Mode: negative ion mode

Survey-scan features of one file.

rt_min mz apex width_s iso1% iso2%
8.01 231.061 2.3e5 20 - -
8.01 128.029 2.3e5 13 - -
8.01 188.124 1.8e5 13 - -
8.01 184.000 1.4e5 15 - -
8.01 374.243 1.2e5 15 - -
8.04 308.097 8.0e5 13 - -
8.04 146.052 7.0e5 18 - -
8.04 315.080 5.0e5 16 - -
8.04 104.061 3.8e5 16 - -
8.04 469.124 3.8e5 15 - -
8.04 126.055 3.6e5 20 - -
8.04 95.979 2.6e5 40 - -
8.04 171.048 2.5e5 11 - -
8.04 122.984 2.4e5 17 - -
8.04 187.985 2.3e5 13 - -
8.04 125.023 2.1e5 24 - -
8.04 163.048 2.0e5 11 - -
8.07 129.031 1.6e6 18 11 -
8.07 329.110 1.4e6 16 - -
8.07 220.063 7.8e5 17 - -
8.07 261.072 3.2e5 15 - -
8.07 198.004 2.7e5 44 - -
8.07 125.995 2.5e5 113 - -
8.07 347.046 2.2e5 34 - -
8.07 227.091 2.0e5 46 - -
8.07 488.160 1.6e5 8 - -
8.11 96.968 1.5e6 30 - -
8.11 110.984 1.5e6 18 - -
8.11 247.092 1.5e6 16 13 -
8.11 151.011 1.0e6 18 - -
8.11 247.081 9.5e5 17 - -
8.11 146.037 7.7e5 18 - -
8.11 423.028 7.2e5 24 - -
8.11 303.031 6.3e5 17 - -
8.11 236.076 3.6e5 24 - -
8.11 146.091 3.5e5 18 - -
8.11 154.026 3.0e5 22 - -
8.11 249.052 2.7e5 28 - -
8.11 243.061 2.6e5 15 - -
8.11 79.955 2.6e5 11 - -
8.11 146.064 2.5e5 16 - -
8.11 258.037 2.2e5 11 - -
8.11 384.058 2.1e5 71 - -
8.11 663.079 2.0e5 11 - -
8.11 72.008 2.0e5 36 - -
8.11 139.005 1.8e5 24 - -
8.14 265.082 1.1e6 15 - -
8.14 207.049 8.7e5 18 - -
8.14 168.026 6.6e5 20 - -
8.14 156.065 6.5e5 13 - -
8.14 480.127 3.9e5 17 - -
8.14 182.044 3.7e5 17 - -
8.14 201.052 3.5e5 13 - -
8.14 83.049 2.8e5 43 - -
8.14 450.116 2.7e5 22 - -
8.14 100.039 2.7e5 56 - -
8.14 83.024 2.6e5 15 - -
8.14 71.012 2.4e5 32 - -
8.14 194.019 2.2e5 56 - -
8.14 204.050 2.0e5 28 - -
8.14 270.026 1.8e5 42 - -
8.14 205.007 1.2e5 30 - -
8.16 270.072 1.7e6 15 17 -
8.16 662.099 1.6e6 17 - -
8.16 343.089 1.0e6 15 13 -
8.16 132.023 6.8e5 7 - -
8.16 132.036 6.2e5 15 - -
8.16 334.124 4.5e5 13 - -
8.16 221.065 4.2e5 29 - -
8.16 315.095 3.9e5 11 - -
8.16 148.014 3.4e5 48 - -
8.16 161.057 2.8e5 13 - -
8.16 235.036 2.3e5 134 - -
8.16 348.085 2.1e5 19 - -
8.16 135.031 2.0e5 15 - -
8.16 267.071 1.9e5 15 - -
8.16 182.963 1.8e5 13 - -
8.16 252.061 1.8e5 11 - -
8.16 208.015 1.6e5 13 - -
8.16 269.042 1.4e5 36 - -
8.19 476.132 1.8e6 15 22 -
8.19 250.020 1.3e6 91 - -
8.19 137.011 2.5e5 56 - -
8.19 276.108 2.4e5 9 - -
8.19 243.026 2.2e5 9 - -
8.19 301.064 2.1e5 9 - -
8.19 343.116 2.0e5 11 - -
8.19 138.001 2.0e5 134 - -
8.19 134.531 1.7e5 13 - -
8.19 318.037 1.5e5 38 - -
8.19 474.153 1.4e5 13 - -
8.22 272.088 1.4e6 17 13 -
8.22 468.127 1.4e6 17 28 12
8.22 153.018 3.9e5 20 - -
8.22 264.071 3.8e5 17 - -
8.22 100.986 1.7e5 54 - -
8.22 193.014 1.7e5 95 - -
8.22 213.017 1.6e5 28 - -
8.22 213.112 1.5e5 15 - -
8.22 341.107 1.5e5 16 - -
8.22 193.070 1.2e5 21 - -
8.26 382.099 1.0e6 17 23 -
8.26 174.039 9.8e5 19 - -
8.26 114.018 8.9e5 19 - -
8.26 142.049 5.0e5 103 - -
8.26 377.101 4.6e5 11 - -
8.26 272.053 2.2e5 13 - -
8.26 133.037 1.7e5 11 - -
8.26 198.041 1.5e5 58 - -
8.26 136.008 1.5e5 14 - -
8.26 183.003 1.2e5 21 - -
8.29 132.024 6.4e5 12 - -
8.29 228.015 3.2e5 120 - -
8.29 488.131 2.8e5 12 - -
8.29 185.117 2.7e5 324 - -
8.29 260.088 2.6e5 17 - -
8.29 217.082 2.6e5 15 - -
8.29 287.049 2.4e5 13 - -
8.29 522.130 2.3e5 13 - -
8.29 325.021 2.0e5 47 - -
8.29 103.002 1.9e5 17 - -
8.29 281.042 1.8e5 19 - -
8.29 131.988 1.5e5 11 - -
8.29 257.138 1.4e5 174 - -
8.29 265.067 1.4e5 9 - -
8.29 112.998 1.2e5 14 - -
8.32 115.002 1.5e6 19 - -
8.32 154.011 5.2e5 15 - -
8.32 217.034 4.1e5 28 - -
8.32 159.028 3.9e5 21 - -
8.32 262.092 3.6e5 15 - -
8.32 150.000 3.1e5 42 - -
8.32 205.034 2.3e5 23 - -
8.32 326.062 2.0e5 12 - -
8.32 149.986 2.0e5 34 - -
8.32 237.025 1.8e5 15 - -
8.32 252.034 1.8e5 52 - -
8.32 155.008 1.7e5 61 - -
8.32 297.242 1.7e5 66 - -
8.32 195.007 1.6e5 79 - -
8.32 271.118 1.5e5 90 - -
8.32 113.034 1.5e5 40 - -
8.32 328.021 9.5e4 21 - -
8.35 620.134 4.7e5 12 31 -
8.35 273.037 4.7e5 15 - -
8.35 357.102 4.4e5 17 - -
8.35 560.077 4.1e5 14 - -
8.35 147.034 3.3e5 12 - -
8.35 248.983 1.9e5 15 - -
8.35 125.002 1.8e5 23 - -
8.35 308.027 1.7e5 27 - -
8.35 225.112 1.3e5 14 - -
8.35 127.050 1.2e5 11 - -
8.38 480.110 1.2e6 13 31 -
8.38 402.985 3.5e5 10 - -
8.38 162.039 2.8e5 18 - -
8.38 306.049 2.3e5 12 - -
8.38 472.060 1.8e5 12 - -
8.38 263.031 1.5e5 47 - -
8.38 227.031 1.4e5 19 - -
8.38 376.032 1.4e5 35 - -
8.38 367.063 1.3e5 15 - -
8.38 269.088 1.2e5 14 - -
8.42 177.039 1.1e6 34 - -
8.42 365.047 4.2e5 15 - -
8.42 280.102 3.9e5 14 - -
8.42 311.107 3.7e5 15 - -
8.42 208.015 1.9e5 56 - -
8.42 339.037 1.7e5 34 - -
8.42 429.027 1.4e5 10 - -
8.42 153.090 1.3e5 55 - -
8.45 218.066 1.6e6 17 12 -
8.45 319.042 1.0e6 12 - -
8.45 174.015 5.6e5 14 - -
8.45 170.999 5.3e5 12 - -
8.45 659.111 3.8e5 12 - -
8.45 156.029 3.7e5 18 - -
8.45 361.053 2.5e5 12 - -
8.45 458.072 2.1e5 12 - -
8.45 272.017 2.0e5 14 - -
8.45 233.020 1.9e5 154 - -
8.45 183.101 1.4e5 39 - -
8.45 529.114 1.3e5 10 - -
8.45 286.092 1.2e5 12 - -
8.48 401.023 1.3e6 16 15 -
8.48 331.124 9.3e5 15 15 -
8.48 558.061 5.8e5 14 - -
8.48 274.103 3.5e5 18 - -
8.48 515.031 3.4e5 12 - -
8.48 230.021 3.4e5 17 - -
8.48 549.097 2.9e5 14 - -
8.48 180.003 2.8e5 98 - -
8.48 170.117 2.0e5 115 - -
8.48 321.046 2.0e5 26 - -
8.48 157.014 1.9e5 148 - -
8.48 429.056 1.3e5 8 - -
8.48 139.075 1.0e5 35 - -
8.51 78.957 1.5e6 17 - -
8.51 145.998 1.3e6 282 - -
8.51 300.048 1.3e6 23 16 -
